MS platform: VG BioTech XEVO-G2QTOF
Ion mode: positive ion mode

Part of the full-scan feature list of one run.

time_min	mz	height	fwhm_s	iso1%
1.75	127.039	1.6e2	8	-
1.76	332.133	4.5e2	2	-
1.76	230.982	2.5e2	5	-
1.76	242.071	2.0e2	4	-
1.76	207.007	1.2e2	4	-
1.76	230.994	1.2e2	2	-
1.76	319.982	1.9e2	3	-
1.76	213.978	1.7e2	2	-
1.76	291.944	1.7e2	3	-
1.76	186.982	1.6e2	2	-
1.77	277.070	3.1e2	5	-
1.77	123.045	3.1e2	3	-
1.77	176.092	2.9e2	6	-
1.77	291.953	2.3e2	3	-
1.77	292.021	1.6e2	6	-
1.77	157.100	1.6e2	3	-
1.77	289.970	1.4e2	3	-
1.78	160.098	1.4e2	3	-
1.79	213.983	1.5e2	3	-
1.80	133.103	4.3e2	2	-
1.80	242.136	3.2e2	4	-
1.80	201.958	2.0e2	3	-
1.81	242.142	4.3e2	3	17
1.81	414.232	1.2e2	2	-
1.82	307.084	3.9e2	3	-
1.82	322.109	1.9e2	7	-
1.83	308.085	2.8e2	8	-
1.83	130.086	1.3e2	5	-
1.83	184.985	1.4e2	3	-
1.83	87.102	1.4e2	6	-
1.83	200.053	1.3e2	4	-
1.84	156.065	1.7e2	6	-
1.84	171.990	1.4e2	7	-
1.84	154.052	1.4e2	6	-
1.88	242.986	1.9e2	4	-
1.88	98.984	1.8e2	7	-
1.89	237.087	4.4e2	4	-
1.89	158.003	2.8e2	11	-
1.89	157.010	2.3e2	6	-
1.89	212.090	2.4e2	2	-
1.89	306.100	1.9e2	4	-
1.89	154.991	1.6e2	4	-
1.89	160.098	1.5e2	6	-
1.89	143.121	1.2e2	4	-
1.90	259.077	3.2e2	6	-
1.91	129.022	2.9e2	2	-
1.91	127.039	2.9e2	4	-
1.91	146.059	1.8e2	4	-
1.91	156.969	1.3e2	5	-
1.91	152.056	4.7e2	3	-
1.92	186.956	3.7e2	10	-
1.92	305.166	1.5e2	2	-
1.92	171.993	2.0e2	4	-
1.92	149.934	1.3e2	2	-
1.92	456.190	1.3e2	3	-
1.93	307.083	2.0e2	3	-
1.93	140.110	1.5e2	1	-
1.94	476.124	3.5e2	3	-
1.94	169.975	2.6e2	9	-
1.94	267.098	2.8e2	4	-
1.94	169.979	1.9e2	4	-
1.94	130.008	1.6e2	4	-
1.95	259.072	1.7e2	2	-
1.95	159.963	1.7e2	5	-
1.95	130.048	1.4e2	4	-
1.95	140.104	1.9e2	2	-
1.95	176.037	1.8e2	3	-
1.95	474.105	1.7e2	3	-
1.95	188.095	1.4e2	3	-
1.96	116.053	3.3e2	3	-
1.96	264.122	1.9e2	5	-
1.96	197.086	1.4e2	3	-
1.96	166.089	1.4e2	2	-
1.97	229.154	4.2e2	6	-
1.97	114.055	2.2e2	7	-
1.97	182.980	1.9e2	2	-
1.97	197.082	1.8e2	5	-
1.97	156.966	1.7e2	6	-
1.97	75.027	1.5e2	1	-
1.97	189.963	1.4e2	3	-
1.97	310.067	1.2e2	3	-
1.98	154.993	1.5e2	3	-
1.99	146.061	3.8e2	4	-
1.99	121.063	2.0e2	5	-
1.99	232.980	1.8e2	2	-
1.99	102.010	1.4e2	2	-
1.99	123.044	2.7e2	4	-
1.99	138.093	2.5e2	4	-
1.99	291.084	1.6e2	2	-
1.99	175.023	1.2e2	1	-
1.99	111.020	2.9e2	3	-
1.99	163.036	1.6e2	3	-
1.99	220.063	1.4e2	4	-
1.99	160.095	1.4e2	6	-
2.00	302.092	3.0e2	4	-
2.00	110.020	2.8e2	3	-
2.00	199.987	2.0e2	4	-
2.00	188.090	1.7e2	4	-
2.00	307.081	1.4e2	4	-
2.00	151.039	1.9e2	7	-
2.01	169.978	3.1e2	6	-
2.01	113.966	1.9e2	5	-
2.01	241.150	1.4e2	6	-
2.01	204.069	1.4e2	4	-
2.04	163.087	4.9e2	4	-
2.04	98.984	3.2e2	3	-
2.04	127.042	2.9e2	3	-
2.04	182.986	2.6e2	17	-
2.04	339.068	1.3e2	6	-
2.04	209.091	2.0e2	6	-
2.04	310.057	1.5e2	8	-
2.04	157.013	1.5e2	5	-
2.05	163.061	3.0e2	4	-
2.05	153.041	2.9e2	3	-
2.05	310.187	2.8e2	2	-
2.05	130.050	2.1e2	6	-
2.05	97.028	1.8e2	3	-
2.05	308.094	1.6e2	7	-
2.05	129.025	1.6e2	3	-
2.05	215.974	1.5e2	5	-
2.06	145.050	4.9e2	6	-
2.06	319.048	4.3e2	3	-
2.06	371.150	2.9e2	1	-
2.06	144.067	2.6e2	5	-
2.06	211.097	1.9e2	4	-
2.06	167.071	1.9e2	3	-
2.06	477.119	1.5e2	5	-
2.07	432.218	4.5e2	2	-
2.07	127.039	4.4e2	3	-
2.07	582.163	3.7e2	2	-
2.07	292.048	3.3e2	6	-
2.07	85.028	3.1e2	3	-
2.07	139.003	2.7e2	3	-
2.07	111.019	2.3e2	3	-
2.07	305.087	2.3e2	3	-
2.07	300.033	1.6e2	2	-
2.07	291.080	1.5e2	3	-
2.07	171.115	1.4e2	4	-
2.07	174.970	1.3e2	3	-
2.07	160.099	1.3e2	11	-
2.08	292.052	3.3e2	6	-
2.08	171.993	2.7e2	2	-
2.08	351.106	2.1e2	3	-
2.08	130.011	1.9e2	4	-
2.08	180.104	1.6e2	3	-
2.08	282.157	3.5e2	4	-
2.08	506.124	2.0e2	2	-
2.08	261.039	1.8e2	6	-
2.08	172.061	1.7e2	3	-
2.08	120.080	1.2e2	7	-
2.09	166.085	2.3e2	6	-
2.09	310.177	2.2e2	2	-
2.10	310.060	1.8e2	2	-
2.10	169.984	1.4e2	3	-
2.10	209.041	2.9e2	1	-
2.10	114.055	2.5e2	3	-
2.10	153.128	1.8e2	2	-
2.10	111.022	2.0e2	6	-
2.10	154.990	1.7e2	3	-
2.10	166.072	1.4e2	2	-
2.10	121.030	1.4e2	3	-
2.10	182.084	1.4e2	3	-
2.11	606.239	1.3e2	6	-
2.11	130.007	1.6e2	2	-
2.12	181.049	3.3e2	3	-
2.12	506.141	2.3e2	2	-
2.12	202.948	3.0e2	2	-
2.12	310.064	2.1e2	2	-
2.12	151.070	1.6e2	2	-
2.12	139.002	1.5e2	2	-
2.13	311.130	1.9e2	5	-
2.13	88.115	1.7e2	3	-
2.13	311.136	1.6e2	3	-
2.14	113.058	1.8e2	3	-
2.14	293.111	1.5e2	4	-
2.14	426.023	4.4e2	6	-
2.14	127.071	4.3e2	4	-
2.14	605.238	3.0e2	6	-
2.14	88.112	2.8e2	2	-
2.14	390.143	2.8e2	4	-
2.14	150.075	2.6e2	5	-
2.14	489.219	2.6e2	4	-
2.14	182.116	1.5e2	2	-
2.15	345.145	3.8e2	4	-
2.15	337.088	2.2e2	2	-
2.15	190.104	2.1e2	5	-
2.15	144.103	1.8e2	5	-
2.15	145.030	1.2e2	4	-
2.16	371.099	3.7e2	5	-
2.16	313.091	2.6e2	4	-
2.16	190.112	2.2e2	4	-
2.16	506.130	1.8e2	4	-
2.16	458.202	1.5e2	4	-
2.19	373.120	4.0e2	4	-
2.19	337.094	3.1e2	8	-
2.19	181.052	2.7e2	4	-
2.19	199.986	2.1e2	8	-
2.19	426.014	1.9e2	6	-
2.19	322.101	1.8e2	6	-
2.19	139.001	1.6e2	5	-
2.19	139.039	4.0e2	6	-
2.19	121.086	3.3e2	4	-
2.19	157.049	3.2e2	4	-
2.19	129.054	2.7e2	8	-
2.19	390.137	2.6e2	6	-
2.19	409.046	2.2e2	5	-
2.19	169.976	1.9e2	4	-
2.19	798.137	1.9e2	4	68
2.19	796.107	1.5e2	6	-
2.20	259.130	2.6e2	6	-
2.20	147.064	2.6e2	7	-
2.20	388.125	1.9e2	6	-
2.20	357.103	1.6e2	6	-
2.23	247.128	4.9e2	3	-
2.23	95.048	1.4e2	2	-
2.23	171.149	1.3e2	3	-
2.23	181.048	3.1e2	5	-
2.23	427.201	2.2e2	3	-
2.23	98.984	1.8e2	3	-
2.24	111.044	2.2e2	4	-
2.24	167.072	1.7e2	3	-
2.24	356.014	1.6e2	3	-
2.24	309.098	1.4e2	7	-
2.25	467.057	3.5e2	2	-
2.25	157.051	3.4e2	3	-
2.25	169.979	2.3e2	3	-
2.25	149.025	1.6e2	5	-
2.25	138.054	2.4e2	4	-
2.25	113.965	2.2e2	2	-
2.25	148.063	1.5e2	6	-
2.25	327.107	1.4e2	4	-
2.25	151.034	1.3e2	8	-
2.26	163.035	3.9e2	3	-
2.26	341.089	1.5e2	3	-
2.26	467.040	1.3e2	3	-
2.27	538.194	4.5e2	3	30
2.27	103.056	1.8e2	5	-
2.27	184.984	1.6e2	8	-
2.27	356.113	1.5e2	3	-
2.28	289.091	1.9e2	2	-
2.28	536.190	1.7e2	3	-
2.29	361.145	1.8e2	5	-
2.29	541.240	1.2e2	4	-
2.29	245.056	2.9e2	4	-
2.29	138.094	2.6e2	5	-
2.29	137.059	1.7e2	7	-
2.30	355.098	2.7e2	3	-
2.30	181.074	2.5e2	6	-
2.33	168.066	4.1e2	4	-
2.33	156.102	1.9e2	4	-
2.33	358.098	1.7e2	4	-
2.33	171.994	2.8e2	4	-
2.33	188.038	2.5e2	4	-
2.33	484.193	2.4e2	6	-
2.33	171.150	2.4e2	5	-
2.34	182.983	3.3e2	4	-
2.34	111.983	1.4e2	3	-
2.35	186.957	4.8e2	5	-
2.35	129.017	2.2e2	8	-
2.35	182.986	4.0e2	7	-
2.35	171.991	3.0e2	5	-
2.35	449.224	1.3e2	3	-
2.35	96.961	1.3e2	4	-
2.36	227.102	2.8e2	2	-
2.36	112.018	2.3e2	3	-
2.36	113.966	1.2e2	2	-
2.36	483.197	3.9e2	4	-
2.36	210.111	2.2e2	1	-
2.37	142.122	1.2e2	3	-
2.37	359.093	4.3e2	2	-
2.37	605.234	1.8e2	1	-
2.37	113.060	1.8e2	5	-
2.37	355.152	1.4e2	2	-
2.37	143.037	1.2e2	16	-
2.38	484.205	1.9e2	1	-
2.38	195.121	1.2e2	7	-
2.38	169.977	3.6e2	7	-
2.38	197.077	2.1e2	1	-
2.39	129.021	2.1e2	4	-
2.39	148.064	2.0e2	1	-
2.39	156.966	1.6e2	7	-
2.39	186.956	4.1e2	19	-
2.39	155.033	2.4e2	1	-
2.39	184.982	1.5e2	3	-
2.39	293.119	1.3e2	2	-
2.39	158.117	2.4e2	2	-
2.39	384.116	1.9e2	2	-
2.39	111.041	1.7e2	2	-
2.39	113.058	1.6e2	4	-
2.39	196.096	1.3e2	4	-
2.40	169.048	2.8e2	3	-
2.40	467.048	2.2e2	2	-
2.40	184.986	1.7e2	11	-
2.40	153.132	1.4e2	4	-
2.40	139.000	1.2e2	2	-
2.40	128.956	1.5e2	3	-
2.41	331.077	4.4e2	3	-
2.41	411.068	2.0e2	3	-
2.42	184.097	2.8e2	3	-
2.42	131.070	2.4e2	4	-
2.42	335.113	1.3e2	2	-
2.42	147.043	2.5e2	5	-
2.42	175.083	1.6e2	4	-
2.43	155.030	4.1e2	2	-
2.43	338.186	2.2e2	3	-
2.43	370.001	1.5e2	2	-
2.43	182.081	1.3e2	5	-
2.44	155.034	3.3e2	4	-
2.44	171.994	3.1e2	6	-
2.44	181.049	2.9e2	4	-
2.44	157.047	2.5e2	5	-
2.44	186.952	2.3e2	5	-
2.44	113.963	2.2e2	3	-
2.44	166.083	1.7e2	3	-
2.44	299.141	1.5e2	3	-
2.44	467.055	2.9e2	4	-
2.44	147.030	1.4e2	6	-
2.44	111.044	1.2e2	7	-
2.45	139.039	4.4e2	6	-
2.45	202.951	4.2e2	20	-
2.45	709.204	3.9e2	3	47
2.45	111.020	3.6e2	4	-
2.45	153.054	3.5e2	3	-
2.45	98.984	1.7e2	11	-
2.45	327.104	1.6e2	4	-
2.45	808.289	1.4e2	5	-
2.45	199.062	1.2e2	7	-
2.46	112.076	2.2e2	3	-
2.46	147.066	2.0e2	3	-
2.46	186.116	1.8e2	3	-
2.46	426.027	1.8e2	6	-
2.46	449.225	1.5e2	3	-
2.46	175.060	4.2e2	3	-
2.46	252.147	3.8e2	5	-
2.46	727.193	2.2e2	2	-
2.46	129.056	2.1e2	3	-
2.46	148.061	1.4e2	4	-
2.46	160.096	1.4e2	3	-
2.49	110.021	2.9e2	3	-
2.49	306.163	1.6e2	3	-
2.49	337.091	3.4e2	3	-
2.50	169.978	4.3e2	9	-
2.50	129.016	1.6e2	3	-
2.50	211.095	1.4e2	7	-
2.50	681.205	1.4e2	3	-
2.51	727.210	1.3e2	3	-
2.51	762.281	1.2e2	2	-
2.51	157.050	1.5e2	3	-
2.51	660.149	1.2e2	2	-
2.51	130.008	2.5e2	2	-
2.51	147.042	2.2e2	2	-
2.51	194.120	1.7e2	2	-
2.51	353.092	1.5e2	2	-
2.52	954.355	4.2e2	5	-
2.52	98.987	2.6e2	2	-
2.52	171.991	2.3e2	2	-
2.52	154.990	2.1e2	7	-
2.52	219.052	1.8e2	6	-
2.52	710.197	1.5e2	1	-
2.52	151.039	1.5e2	5	-
2.52	115.074	1.2e2	2	-
2.53	129.020	2.3e2	1	-
2.53	646.248	2.2e2	2	-
2.53	147.046	2.1e2	1	-
2.53	646.240	2.5e2	2	-
2.53	658.143	2.4e2	2	-
2.54	171.993	2.4e2	2	-
2.54	159.962	2.1e2	1	-
2.54	169.086	1.9e2	2	-
2.54	954.338	3.6e2	3	55
2.54	199.987	2.3e2	7	-
2.54	96.961	1.3e2	3	-
2.54	531.127	1.2e2	3	-
2.55	213.076	4.1e2	4	-
2.55	413.092	1.3e2	2	-
2.55	154.062	1.2e2	4	-
2.55	137.058	4.0e2	2	-
2.55	428.042	3.1e2	3	-
2.55	194.060	1.3e2	2	-
2.56	212.067	2.8e2	3	-
2.56	229.155	2.0e2	3	-
2.56	343.217	1.6e2	4	-
2.56	413.074	1.2e2	3	-
2.57	194.050	1.3e2	3	-
2.57	484.200	4.3e2	2	-
2.57	110.020	4.1e2	5	-
2.57	314.181	3.1e2	3	-
2.57	213.071	2.4e2	4	-
2.57	105.071	1.8e2	3	-
2.57	111.983	1.4e2	4	-
2.57	355.092	1.3e2	4	-
2.58	177.054	4.0e2	11	-
2.58	355.098	2.0e2	3	-
2.58	418.246	1.8e2	2	-
2.59	139.039	4.0e2	3	-
2.59	202.951	3.2e2	6	-
2.59	319.139	2.3e2	3	-
2.59	822.299	2.2e2	9	-
2.59	130.009	2.1e2	2	-
2.59	350.070	1.4e2	3	-
